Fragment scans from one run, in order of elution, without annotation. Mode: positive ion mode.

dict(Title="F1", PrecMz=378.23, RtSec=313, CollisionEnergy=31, ions={144.98: 29, 216.77: 17, 288.43: 7, 289.04: 30, 360.32: 12, 360.97: 100})

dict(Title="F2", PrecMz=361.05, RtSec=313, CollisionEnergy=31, ions={315.13: 26, 316.84: 24, 328.39: 28, 329.20: 61, 332.04: 27, 333.10: 48, 342.28: 100, 343.24: 65, 344.35: 36, 361.23: 99})

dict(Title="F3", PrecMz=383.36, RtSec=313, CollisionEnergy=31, ions={218.83: 28, 257.16: 17, 292.03: 38, 293.12: 32, 311.54: 35, 312.36: 42, 325.96: 18, 327.03: 34, 364.94: 100, 383.34: 93})

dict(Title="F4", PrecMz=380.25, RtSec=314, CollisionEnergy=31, ions={145.04: 12, 146.00: 7, 216.81: 7, 217.75: 7, 289.20: 11, 290.01: 19, 361.24: 13, 361.98: 100, 362.93: 9})

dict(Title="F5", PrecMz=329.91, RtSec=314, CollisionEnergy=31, ions={187.08: 26, 255.28: 44, 283.25: 49, 284.79: 66, 297.05: 27, 298.95: 44, 301.49: 26, 311.14: 100, 312.02: 26, 330.24: 65})

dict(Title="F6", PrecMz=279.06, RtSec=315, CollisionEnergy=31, ions={149.03: 48, 204.40: 25, 205.02: 100})

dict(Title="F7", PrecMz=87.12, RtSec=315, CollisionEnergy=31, ions={55.08: 100, 57.15: 8, 69.08: 64})

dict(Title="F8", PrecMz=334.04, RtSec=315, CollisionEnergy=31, ions={273.04: 17, 287.05: 17, 288.03: 17, 289.12: 22, 299.24: 100, 301.11: 33, 303.19: 31, 315.13: 23, 316.20: 26, 317.20: 25})

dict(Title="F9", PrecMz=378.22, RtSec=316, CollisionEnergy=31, ions={144.93: 29, 216.68: 17, 288.91: 39, 360.28: 12, 360.95: 100})

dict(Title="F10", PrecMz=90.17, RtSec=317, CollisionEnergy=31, ions={60.44: 6, 61.11: 10, 61.99: 99, 72.13: 100, 73.12: 8})

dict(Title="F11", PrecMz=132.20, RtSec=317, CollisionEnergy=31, ions={86.12: 100})

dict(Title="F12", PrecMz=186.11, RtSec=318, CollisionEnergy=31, ions={110.13: 76, 123.25: 25, 126.19: 15, 139.16: 17, 151.17: 16, 153.15: 45, 154.06: 33, 167.09: 80, 168.20: 44, 169.03: 100})

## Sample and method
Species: Rattus norvegicus
Mass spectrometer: Thermo Q Exactive Orbitrap
Study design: Study of cerebral metabolite pools in rat brain after acute cocaine injection and after withdrawal following repeated cocaine, compared with controls.
Sample: method: positive mode, reversed phase C18-PFP; material: brain tissue; chromatography: Reversed phase; ACE Excel 2 C18-PFP (100 x 2.1mm, 2um)
Project: Cocaine administration and withdrawal
